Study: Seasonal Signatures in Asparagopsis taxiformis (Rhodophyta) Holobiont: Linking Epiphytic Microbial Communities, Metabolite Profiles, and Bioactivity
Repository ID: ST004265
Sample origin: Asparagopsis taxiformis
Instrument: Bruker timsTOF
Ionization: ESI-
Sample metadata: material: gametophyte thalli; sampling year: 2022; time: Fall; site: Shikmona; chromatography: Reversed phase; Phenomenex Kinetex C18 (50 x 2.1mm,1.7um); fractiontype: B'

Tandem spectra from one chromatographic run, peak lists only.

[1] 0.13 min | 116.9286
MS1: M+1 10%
100.9263 527
116.9279 999

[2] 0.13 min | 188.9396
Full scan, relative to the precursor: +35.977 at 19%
100.9276 152
126.9056 999

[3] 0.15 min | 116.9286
100.9260 999
116.9282 824

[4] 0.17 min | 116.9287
116.9290 999

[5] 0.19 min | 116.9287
100.9260 796
116.9291 999

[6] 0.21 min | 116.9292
116.9282 999

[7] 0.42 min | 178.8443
100.9262 111
178.8441 999

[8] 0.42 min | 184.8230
184.8239 999

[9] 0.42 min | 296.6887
218.0688 777
223.8104 759
224.8064 703
296.6872 999

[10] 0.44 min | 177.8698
160.8388 999

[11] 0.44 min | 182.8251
182.8258 999

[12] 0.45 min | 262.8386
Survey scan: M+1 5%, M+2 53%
100.8825 725
180.8278 999
182.8241 940

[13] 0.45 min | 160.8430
160.8448 999

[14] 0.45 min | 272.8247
158.8453 731
160.8440 374
175.8719 999

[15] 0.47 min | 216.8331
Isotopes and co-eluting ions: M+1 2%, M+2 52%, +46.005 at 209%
172.8432 999
174.8411 96

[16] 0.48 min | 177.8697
160.8427 999

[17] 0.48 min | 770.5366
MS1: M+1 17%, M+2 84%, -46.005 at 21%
180.8254 599
182.8253 999
322.7578 533
346.7355 428
348.7323 647
378.7340 590
380.7235 352
475.6799 552
477.6750 514
734.5221 380

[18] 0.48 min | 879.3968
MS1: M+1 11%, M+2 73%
180.8263 519
182.8237 519
281.9105 597
387.6722 506
487.5866 545
490.5421 753
565.6827 558
582.5498 753
584.5381 675
584.6873 934
586.5437 999
654.4619 765
656.4644 636
683.4942 688

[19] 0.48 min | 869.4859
182.8260 899
479.8020 542
572.6297 557
574.6417 999
576.7701 585
577.5809 814
579.5867 557
834.4362 557

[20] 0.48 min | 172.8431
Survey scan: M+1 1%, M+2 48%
128.8934 391
130.9593 31
172.8430 999

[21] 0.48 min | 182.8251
100.9272 72
182.8248 999

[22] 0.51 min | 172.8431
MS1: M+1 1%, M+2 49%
128.8938 808
172.8426 999

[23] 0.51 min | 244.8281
126.9042 91
170.8458 501
172.8433 999
174.8413 504
181.0512 66
242.7902 217

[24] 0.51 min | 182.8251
100.9259 233
182.8243 999

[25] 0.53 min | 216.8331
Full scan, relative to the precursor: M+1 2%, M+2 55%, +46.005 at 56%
172.8430 999
174.8411 70

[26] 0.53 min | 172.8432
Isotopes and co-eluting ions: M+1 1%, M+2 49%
128.8928 222
172.8432 999

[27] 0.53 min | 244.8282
126.9055 320
170.8454 506
172.8432 999
174.8401 314
242.7901 295

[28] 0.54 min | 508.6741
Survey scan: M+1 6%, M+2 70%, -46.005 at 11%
174.8434 533
178.8440 813
180.8260 613
182.8247 999
184.8195 639

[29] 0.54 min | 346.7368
120.9117 194
126.9058 225
180.8265 307
182.8258 620
184.8215 215
186.9030 191
246.8262 169
262.8390 893
263.8397 165
264.8367 999
265.8234 214
267.8221 613
269.8186 166
346.7377 224

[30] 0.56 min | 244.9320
126.9051 999
172.8429 716

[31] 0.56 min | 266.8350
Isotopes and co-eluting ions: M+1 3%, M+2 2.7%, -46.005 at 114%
126.9056 999
198.8871 427

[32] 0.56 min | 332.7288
126.9054 999
251.0995 39
332.7312 176

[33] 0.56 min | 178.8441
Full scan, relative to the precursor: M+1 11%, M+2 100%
100.9259 104
178.8444 999

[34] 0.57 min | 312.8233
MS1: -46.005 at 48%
126.9056 999
172.8433 74

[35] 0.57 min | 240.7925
240.7927 999

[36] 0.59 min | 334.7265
126.9049 999
334.7269 243

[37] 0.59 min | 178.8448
178.8442 999

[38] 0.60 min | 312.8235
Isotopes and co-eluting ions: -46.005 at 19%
126.9051 999
172.8431 66

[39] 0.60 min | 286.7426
286.7400 999

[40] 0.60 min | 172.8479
128.8932 999

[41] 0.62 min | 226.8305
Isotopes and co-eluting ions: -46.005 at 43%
100.9255 87
126.9059 388
226.8302 999

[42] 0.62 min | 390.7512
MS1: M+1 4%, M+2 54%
126.9052 999

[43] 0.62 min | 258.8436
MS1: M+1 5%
258.8431 999

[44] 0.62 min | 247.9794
126.9055 999

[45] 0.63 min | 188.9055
126.9051 999

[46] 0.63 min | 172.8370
128.8932 999

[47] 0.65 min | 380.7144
126.9051 999
380.7145 100

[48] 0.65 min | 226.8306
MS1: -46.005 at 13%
100.9264 131
126.9065 290
226.8301 999

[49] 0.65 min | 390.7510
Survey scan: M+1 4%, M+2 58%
126.9052 999

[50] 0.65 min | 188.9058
126.9051 999

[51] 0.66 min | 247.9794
126.9042 999

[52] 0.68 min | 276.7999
126.9052 999
276.7997 494

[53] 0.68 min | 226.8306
100.9250 95
226.8319 999

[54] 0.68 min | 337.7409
210.8347 999

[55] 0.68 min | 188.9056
126.9053 999

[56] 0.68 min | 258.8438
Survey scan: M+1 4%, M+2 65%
120.9114 999

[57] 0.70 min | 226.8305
100.9257 174
126.9050 114
226.8311 999

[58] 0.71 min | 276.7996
126.9051 999
276.8005 542

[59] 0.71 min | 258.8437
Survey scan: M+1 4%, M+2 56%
258.8404 999

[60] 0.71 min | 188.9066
126.9053 999

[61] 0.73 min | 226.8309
100.9276 235
126.9054 333
226.8299 999

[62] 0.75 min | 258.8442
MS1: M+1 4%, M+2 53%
118.9143 999

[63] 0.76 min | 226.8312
226.8301 999

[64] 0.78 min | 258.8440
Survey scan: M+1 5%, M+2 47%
120.9127 999

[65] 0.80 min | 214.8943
170.8452 999

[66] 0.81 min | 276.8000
126.9048 999
276.8010 518

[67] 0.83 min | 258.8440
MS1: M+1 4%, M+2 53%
120.9115 999

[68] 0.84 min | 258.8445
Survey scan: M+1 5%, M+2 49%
120.9103 435
258.8456 999

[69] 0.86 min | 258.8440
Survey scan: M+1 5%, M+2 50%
258.8454 999

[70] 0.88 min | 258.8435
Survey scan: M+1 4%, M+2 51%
258.8441 999

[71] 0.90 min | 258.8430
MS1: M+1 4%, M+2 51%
120.9118 999

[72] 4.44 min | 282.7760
126.9052 999

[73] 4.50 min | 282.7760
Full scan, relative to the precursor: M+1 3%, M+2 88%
160.8436 999

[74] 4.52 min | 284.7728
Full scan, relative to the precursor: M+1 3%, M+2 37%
126.9044 999

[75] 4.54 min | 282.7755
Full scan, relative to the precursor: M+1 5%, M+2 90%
116.8923 999

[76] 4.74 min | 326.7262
158.8464 520
160.8431 999
180.8263 363

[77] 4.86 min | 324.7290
158.8449 999

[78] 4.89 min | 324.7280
158.8446 999

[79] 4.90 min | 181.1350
180.8281 512
180.8438 999

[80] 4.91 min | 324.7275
158.8453 999

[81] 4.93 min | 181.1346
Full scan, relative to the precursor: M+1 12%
101.9239 999

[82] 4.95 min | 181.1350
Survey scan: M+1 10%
180.8406 999

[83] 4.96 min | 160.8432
120.9379 999

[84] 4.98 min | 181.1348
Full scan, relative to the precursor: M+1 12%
118.9519 999

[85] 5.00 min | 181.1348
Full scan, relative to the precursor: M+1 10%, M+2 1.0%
180.8429 999
181.1591 942

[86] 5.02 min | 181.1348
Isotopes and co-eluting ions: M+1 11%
180.8418 999

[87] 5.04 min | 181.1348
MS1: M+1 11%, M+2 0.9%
180.8439 999

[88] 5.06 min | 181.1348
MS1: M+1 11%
180.8417 999

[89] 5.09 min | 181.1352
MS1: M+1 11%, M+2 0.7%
180.8432 999

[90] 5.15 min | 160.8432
160.8449 999

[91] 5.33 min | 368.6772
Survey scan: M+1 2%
126.9041 267
158.8444 999
160.8454 641
221.1550 172
